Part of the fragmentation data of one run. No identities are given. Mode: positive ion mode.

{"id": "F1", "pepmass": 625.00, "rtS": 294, "m_z": [84.960, 114.092, 151.122, 233.202, 307.152, 311.182, 347.183, 365.193, 366.197, 450.294, 463.324, 509.293, 523.272, 547.369], "i": [10, 9, 10, 19, 21, 19, 10, 100, 18, 27, 11, 31, 19, 10]}

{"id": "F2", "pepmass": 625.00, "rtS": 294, "m_z": [84.960, 114.092, 151.123, 233.201, 297.217, 307.151, 311.182, 365.193, 366.197, 450.293, 463.325, 509.293, 523.272, 547.369], "i": [14, 12, 15, 27, 14, 24, 31, 100, 16, 46, 16, 19, 15, 13]}

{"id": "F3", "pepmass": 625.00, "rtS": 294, "m_z": [84.960, 114.091, 151.123, 233.201, 297.217, 307.151, 311.183, 361.219, 365.193, 366.196, 450.293, 451.296, 463.325, 553.319], "i": [16, 15, 17, 34, 15, 36, 47, 15, 100, 16, 72, 14, 20, 17]}

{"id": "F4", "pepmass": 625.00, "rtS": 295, "m_z": [84.960, 151.122, 233.202, 297.216, 307.152, 311.183, 361.219, 365.193, 366.198, 450.293, 451.296, 463.326, 547.369, 553.318], "i": [19, 23, 42, 16, 46, 66, 19, 100, 16, 91, 20, 26, 18, 25]}

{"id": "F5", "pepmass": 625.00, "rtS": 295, "m_z": [84.960, 114.092, 151.123, 233.201, 307.152, 311.182, 361.219, 365.193, 366.198, 384.204, 450.293, 463.324, 553.318, 567.298], "i": [23, 18, 28, 50, 52, 70, 20, 100, 18, 17, 83, 24, 35, 19]}

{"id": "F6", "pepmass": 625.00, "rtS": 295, "m_z": [84.960, 114.092, 151.123, 233.201, 307.151, 311.183, 361.219, 365.193, 366.198, 384.204, 450.293, 463.325, 553.319, 567.298], "i": [21, 15, 32, 59, 48, 58, 19, 100, 17, 23, 57, 20, 47, 22]}

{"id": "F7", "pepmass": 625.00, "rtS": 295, "m_z": [69.045, 84.960, 151.123, 233.201, 307.152, 311.182, 361.220, 365.193, 366.197, 384.204, 450.292, 547.368, 553.319, 567.297], "i": [18, 16, 41, 73, 41, 38, 22, 100, 16, 26, 35, 14, 50, 22]}

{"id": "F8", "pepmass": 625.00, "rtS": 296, "m_z": [69.045, 84.960, 151.123, 233.201, 234.205, 307.151, 311.183, 361.219, 365.193, 366.196, 384.203, 450.294, 553.318, 567.297], "i": [22, 19, 54, 95, 15, 35, 27, 21, 100, 17, 24, 21, 57, 28]}

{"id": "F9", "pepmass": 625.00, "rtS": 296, "m_z": [69.045, 84.960, 151.123, 233.202, 234.205, 307.151, 311.183, 361.220, 365.193, 366.197, 384.203, 491.320, 553.319, 567.299], "i": [22, 16, 54, 100, 14, 26, 16, 19, 77, 13, 13, 13, 47, 29]}

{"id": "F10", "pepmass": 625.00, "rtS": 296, "m_z": [69.045, 84.960, 114.092, 151.123, 233.201, 234.205, 307.152, 311.182, 361.219, 365.193, 366.196, 491.319, 553.319, 567.297], "i": [22, 16, 12, 58, 100, 17, 26, 15, 20, 82, 13, 16, 48, 36]}

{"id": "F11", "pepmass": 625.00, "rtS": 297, "m_z": [69.045, 84.960, 114.092, 151.123, 233.201, 234.204, 307.152, 311.182, 361.219, 365.193, 366.197, 491.320, 553.319, 567.298], "i": [24, 17, 15, 58, 100, 14, 32, 22, 25, 91, 15, 20, 60, 46]}

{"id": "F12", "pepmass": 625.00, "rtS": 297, "m_z": [69.045, 84.960, 151.123, 233.201, 302.211, 307.152, 311.183, 361.219, 365.193, 366.197, 491.319, 553.319, 554.321, 567.298], "i": [18, 22, 48, 81, 37, 37, 30, 30, 100, 17, 24, 81, 16, 52]}

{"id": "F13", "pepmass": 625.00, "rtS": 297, "m_z": [84.960, 151.123, 233.202, 302.212, 307.152, 311.183, 361.220, 365.193, 366.196, 491.320, 491.822, 553.319, 554.324, 567.299], "i": [21, 27, 52, 72, 35, 39, 29, 100, 15, 26, 15, 94, 21, 53]}

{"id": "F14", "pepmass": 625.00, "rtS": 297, "m_z": [84.960, 151.123, 233.201, 302.211, 303.214, 307.152, 311.182, 361.219, 365.193, 366.197, 491.319, 553.319, 554.323, 567.298], "i": [19, 15, 29, 100, 18, 32, 42, 26, 82, 15, 23, 89, 19, 46]}

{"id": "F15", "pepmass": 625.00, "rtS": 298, "m_z": [84.960, 233.202, 302.211, 303.214, 307.151, 311.183, 361.218, 365.193, 366.197, 487.251, 491.319, 553.319, 554.321, 567.298], "i": [13, 13, 100, 20, 22, 36, 19, 56, 9, 9, 18, 66, 14, 35]}

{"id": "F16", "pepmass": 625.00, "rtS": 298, "m_z": [84.960, 302.212, 303.215, 307.152, 311.183, 361.219, 365.193, 366.196, 487.251, 491.321, 491.821, 553.319, 554.323, 567.298], "i": [10, 100, 20, 18, 30, 13, 39, 7, 8, 15, 7, 58, 12, 24]}

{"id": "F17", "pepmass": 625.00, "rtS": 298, "m_z": [84.960, 149.024, 201.047, 302.212, 303.215, 307.152, 311.183, 361.219, 365.193, 491.319, 491.821, 553.319, 554.323, 567.299], "i": [9, 6, 6, 100, 19, 14, 26, 11, 32, 12, 6, 58, 13, 20]}

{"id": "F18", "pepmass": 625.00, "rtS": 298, "m_z": [84.960, 112.113, 114.091, 302.212, 303.215, 307.153, 311.184, 361.221, 365.194, 491.320, 491.824, 553.321, 554.325, 567.300], "i": [24, 8, 7, 100, 18, 12, 23, 11, 34, 12, 7, 72, 15, 16]}

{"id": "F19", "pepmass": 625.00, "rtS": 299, "m_z": [84.960, 112.112, 302.211, 303.214, 307.152, 311.183, 361.218, 365.193, 366.197, 491.319, 491.821, 553.319, 554.322, 567.298], "i": [9, 6, 75, 14, 13, 17, 10, 37, 7, 13, 7, 100, 24, 21]}

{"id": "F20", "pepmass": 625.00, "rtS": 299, "m_z": [84.960, 302.212, 303.215, 307.152, 311.183, 361.219, 365.193, 366.196, 491.320, 491.821, 553.319, 554.322, 555.325, 567.298], "i": [6, 36, 7, 8, 8, 7, 32, 5, 10, 5, 100, 24, 4, 18]}

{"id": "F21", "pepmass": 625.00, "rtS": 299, "m_z": [84.960, 302.212, 307.152, 361.219, 365.194, 366.197, 491.320, 491.822, 553.319, 554.323, 555.323, 567.298], "i": [5, 15, 7, 5, 28, 5, 7, 4, 100, 24, 4, 18]}

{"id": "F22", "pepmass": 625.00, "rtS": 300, "m_z": [84.960, 302.212, 307.152, 361.220, 365.193, 366.196, 491.319, 553.319, 554.322, 555.323, 567.298, 568.301], "i": [5, 7, 6, 5, 31, 5, 7, 100, 24, 4, 20, 5]}

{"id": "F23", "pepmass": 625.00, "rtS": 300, "m_z": [84.960, 307.151, 361.218, 365.193, 366.196, 381.186, 450.295, 491.319, 553.319, 554.323, 555.326, 567.298, 568.301, 589.280], "i": [6, 8, 5, 37, 7, 6, 4, 7, 100, 24, 4, 26, 5, 5]}

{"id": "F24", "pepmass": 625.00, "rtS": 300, "m_z": [84.960, 112.113, 307.152, 365.193, 366.198, 381.188, 450.293, 491.320, 553.319, 554.322, 567.299, 568.302, 589.281, 603.912], "i": [8, 6, 10, 51, 9, 9, 8, 10, 100, 24, 33, 8, 9, 7]}

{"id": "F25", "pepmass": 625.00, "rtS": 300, "m_z": [84.960, 114.092, 307.152, 365.194, 366.196, 381.187, 450.293, 491.319, 553.319, 554.323, 567.298, 568.302, 589.282, 603.912], "i": [12, 9, 14, 68, 11, 15, 16, 13, 100, 24, 42, 8, 10, 9]}

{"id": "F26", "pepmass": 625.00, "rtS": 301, "m_z": [84.960, 112.113, 114.092, 307.152, 365.193, 366.197, 381.187, 450.293, 491.319, 553.319, 554.322, 567.298, 589.281, 603.912], "i": [13, 10, 10, 15, 79, 13, 19, 22, 11, 100, 24, 41, 11, 12]}

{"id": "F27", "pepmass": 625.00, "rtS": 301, "m_z": [84.960, 114.091, 307.152, 365.193, 366.197, 381.187, 450.293, 491.319, 553.319, 554.321, 567.298, 589.280, 603.912, 604.412], "i": [11, 10, 13, 74, 13, 14, 20, 9, 100, 22, 34, 9, 10, 8]}

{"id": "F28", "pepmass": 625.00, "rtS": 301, "m_z": [84.960, 114.092, 307.152, 347.183, 365.193, 366.196, 381.187, 450.294, 553.319, 554.323, 567.298, 589.281, 603.912, 604.412], "i": [10, 8, 12, 7, 69, 13, 9, 14, 100, 24, 26, 8, 9, 7]}

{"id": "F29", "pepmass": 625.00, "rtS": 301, "m_z": [84.960, 114.091, 149.023, 307.152, 347.182, 365.193, 366.196, 406.213, 450.292, 553.318, 554.321, 567.298, 589.281, 603.910], "i": [10, 7, 7, 16, 7, 72, 13, 6, 8, 100, 24, 24, 7, 8]}

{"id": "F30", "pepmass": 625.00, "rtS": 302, "m_z": [84.960, 114.092, 149.023, 307.152, 347.183, 365.194, 366.197, 405.189, 406.216, 553.319, 554.323, 567.299, 589.281, 603.912], "i": [7, 7, 11, 15, 6, 69, 13, 7, 7, 100, 24, 22, 6, 8]}

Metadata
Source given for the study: cover crops
Sample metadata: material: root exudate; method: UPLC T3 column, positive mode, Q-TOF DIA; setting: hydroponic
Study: CoverCrop RootExudates LCMS/MS DIA
Keywords: cover crops, root exudates
